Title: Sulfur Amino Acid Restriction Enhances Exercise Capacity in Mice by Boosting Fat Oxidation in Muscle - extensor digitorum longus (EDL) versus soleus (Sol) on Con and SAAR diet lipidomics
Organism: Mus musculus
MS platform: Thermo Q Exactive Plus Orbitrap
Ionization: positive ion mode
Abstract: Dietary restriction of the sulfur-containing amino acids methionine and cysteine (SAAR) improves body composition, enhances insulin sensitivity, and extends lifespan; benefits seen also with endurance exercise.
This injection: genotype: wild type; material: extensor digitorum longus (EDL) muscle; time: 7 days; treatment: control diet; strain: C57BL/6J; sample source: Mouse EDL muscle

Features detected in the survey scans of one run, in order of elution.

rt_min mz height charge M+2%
15.50 711.660 1.9e5 - -
15.50 486.394 1.8e5 - -
15.50 648.604 1.7e5 - -
15.50 652.541 1.7e5 - -
15.50 604.508 1.5e5 - -
15.52 746.605 5.9e5 1 -
15.52 618.512 3.8e5 1 -
15.52 967.720 3.1e5 1 -
15.52 846.729 2.8e5 - -
15.52 734.614 2.4e5 1 -
15.52 531.441 1.8e5 - -
15.52 687.495 1.7e5 - -
15.54 658.624 1.4e6 1 -
15.54 641.598 1.4e6 1 13
15.54 728.702 1.2e6 1 -
15.54 697.365 5.9e5 1 -
15.54 742.718 4.4e5 1 -
15.54 479.482 4.3e5 1 -
15.54 714.686 4.3e5 1 -
15.54 740.703 3.7e5 - -
15.54 432.347 3.5e5 - -
15.54 745.701 3.0e5 - -
15.54 739.703 2.9e5 - -
15.54 761.678 2.5e5 - -
15.54 592.547 2.2e5 - -
15.54 463.378 1.7e5 - -
15.54 596.524 1.5e5 - -
15.57 818.566 5.4e5 1 -
15.57 658.541 4.2e5 1 -
15.57 748.683 2.9e5 - -
15.57 395.225 2.0e5 - -
15.57 501.322 1.9e5 - -
15.57 565.566 1.6e5 - -
15.57 365.105 1.6e5 - -
15.57 536.467 1.6e5 - -
15.59 748.621 9.0e5 1 -
15.59 808.665 7.8e5 1 -
15.59 639.496 3.4e5 - -
15.59 822.538 3.0e5 - -
15.59 399.177 2.4e5 - -
15.59 769.718 1.8e5 - -
15.61 803.634 1.3e6 - -
15.61 532.439 1.2e6 1 -
15.61 772.584 1.0e6 1 -
15.61 840.646 6.5e5 1 -
15.61 515.412 6.3e5 - -
15.61 864.647 5.3e5 - -
15.64 589.480 7.5e5 - -
15.64 552.311 6.3e5 1 -
15.64 311.257 5.4e5 - -
15.64 798.570 3.6e5 - -
15.64 377.215 3.0e5 - -
15.64 794.610 2.7e5 - -
15.66 701.409 1.2e6 - -
15.66 307.109 1.1e6 - -
15.66 789.531 5.3e5 - -
15.66 837.597 4.7e5 - -
15.66 311.104 4.5e5 - -
15.66 893.697 3.8e5 - -
15.68 499.260 1.3e6 - -
15.68 363.171 1.0e6 - -
15.68 749.536 8.3e5 - -
15.68 761.500 4.7e5 - -
15.68 665.093 4.7e5 - -
15.68 552.303 4.5e5 - -
15.68 681.041 4.4e5 - -
15.68 763.898 4.2e5 - -
15.68 688.443 3.6e5 - -
15.68 842.566 3.5e5 - -
15.68 787.553 3.5e5 - -
15.68 767.555 3.2e5 - -
15.68 609.378 2.9e5 - -
15.68 660.732 1.8e5 - -
15.71 555.323 1.4e6 1 -
15.71 800.536 1.1e6 1 45
15.71 694.494 1.1e6 1 -
15.71 707.604 9.4e5 1 -
15.71 790.572 9.3e5 1 -
15.71 387.135 9.1e5 - -
15.71 647.418 4.6e5 - -
15.71 648.426 4.1e5 - -
15.71 765.250 3.9e5 - -
15.71 735.522 3.7e5 - -
15.71 775.515 3.5e5 - -
15.71 535.272 3.5e5 - -
15.71 663.701 3.1e5 - -
15.71 667.446 3.0e5 - -
15.73 663.904 1.1e6 1 -
15.73 664.996 9.9e5 1 -
15.73 549.487 8.3e5 1 -
15.73 751.209 6.4e5 1 -
15.73 806.619 6.3e5 1 -
15.73 774.635 5.8e5 1 -
15.73 749.898 5.8e5 1 -
15.73 755.575 5.4e5 - -
15.73 663.258 5.4e5 - -
15.73 633.401 4.7e5 1 -
15.73 679.910 4.1e5 1 -
15.73 661.824 3.6e5 - -
15.73 786.520 3.5e5 - -
15.73 591.347 3.3e5 - -
15.73 482.405 3.1e5 - -
15.75 836.593 1.2e6 - -
15.75 443.197 1.0e6 - -
15.75 790.552 7.7e5 - -
15.75 738.521 6.9e5 1 -
15.75 684.490 5.6e5 - -
15.75 892.693 5.4e5 - -
15.75 794.584 4.9e5 - -
15.75 790.535 4.4e5 - -
15.75 500.263 4.1e5 - -
15.75 818.583 3.9e5 - -
15.75 308.112 3.8e5 - -
15.75 611.384 3.2e5 - -
15.75 868.582 3.1e5 - -
15.75 479.199 2.9e5 - -
15.75 871.647 1.7e5 - -
15.75 777.538 1.5e5 - -
15.78 804.568 1.4e6 1 -
15.78 920.724 6.5e5 1 -
15.78 791.555 6.2e5 - -
15.78 822.599 5.0e5 - -
15.78 385.328 3.3e5 - -
15.78 864.626 3.1e5 - -
15.82 782.649 1.4e6 1 -
15.82 607.370 6.8e5 - -
15.82 523.435 5.9e5 - -
15.82 850.609 5.1e5 - -
15.85 790.631 8.0e5 1 -
15.85 665.594 6.4e5 1 -
15.85 708.554 3.2e5 - -
15.85 261.130 1.9e5 - -
15.85 454.367 1.9e5 - -
15.87 826.675 1.4e6 1 16
15.87 702.320 9.2e5 1 -
15.87 562.555 7.5e5 1 -
15.87 282.279 5.5e5 - -
15.87 964.780 3.5e5 - -
15.87 495.440 1.9e5 - -
15.87 832.583 1.9e5 - -
15.87 602.548 1.7e5 - -
15.89 740.619 8.3e5 - -
15.89 666.686 7.0e5 1 -
15.89 572.524 6.0e5 1 -
15.89 686.571 5.7e5 1 -
15.89 828.649 4.0e5 - -
15.89 808.665 3.7e5 1 -
15.89 684.639 3.0e5 - -
15.89 679.469 2.6e5 - -
15.89 624.519 1.9e5 - -
15.89 754.718 1.8e5 - -
15.92 844.644 1.4e6 1 21
15.92 667.612 8.9e5 - -
15.92 537.879 6.2e5 1 -
15.92 310.310 5.0e5 - -
15.92 568.566 4.8e5 1 -
15.92 779.443 4.6e5 - -
15.92 849.599 3.9e5 - -
15.92 684.576 3.3e5 - -
15.92 944.754 2.3e5 - -
15.92 827.618 1.9e5 - -
15.92 540.447 1.5e5 - -
15.94 575.503 1.0e6 1 -
15.94 702.648 5.3e5 - -
15.94 638.656 5.2e5 1 -
15.94 337.273 5.2e5 - -
15.94 597.936 4.8e5 - -
15.94 664.670 4.2e5 1 -
15.94 638.572 4.1e5 - -
15.94 593.514 3.5e5 - -
15.94 639.496 3.3e5 - -
15.94 537.487 3.3e5 - -
15.94 558.434 2.3e5 - -
15.94 707.405 2.2e5 - -
15.94 775.320 2.1e5 - -
15.94 277.179 1.6e5 - -
15.94 866.663 1.5e5 - -
15.96 692.618 5.7e5 1 -
15.96 802.571 4.0e5 1 -
15.96 715.547 3.5e5 1 -
15.96 480.513 3.3e5 1 -
15.96 838.629 2.4e5 1 -
15.96 493.498 2.4e5 - -
15.96 814.535 2.3e5 - -
15.96 714.587 2.0e5 - -
15.96 553.390 1.7e5 - -
15.99 710.592 1.2e6 1 -
15.99 789.684 1.1e6 - -
15.99 677.469 5.5e5 1 -
15.99 360.323 3.2e5 - -
15.99 846.729 2.9e5 1 -
15.99 666.600 2.8e5 - -
15.99 694.707 1.8e5 - -
15.99 748.586 1.6e5 - -
15.99 849.659 1.6e5 - -
16.01 689.511 8.6e5 1 -
16.01 641.303 8.4e5 - -
16.01 537.535 7.3e5 1 -
16.01 670.337 6.6e5 - -
16.01 507.441 3.8e5 - -
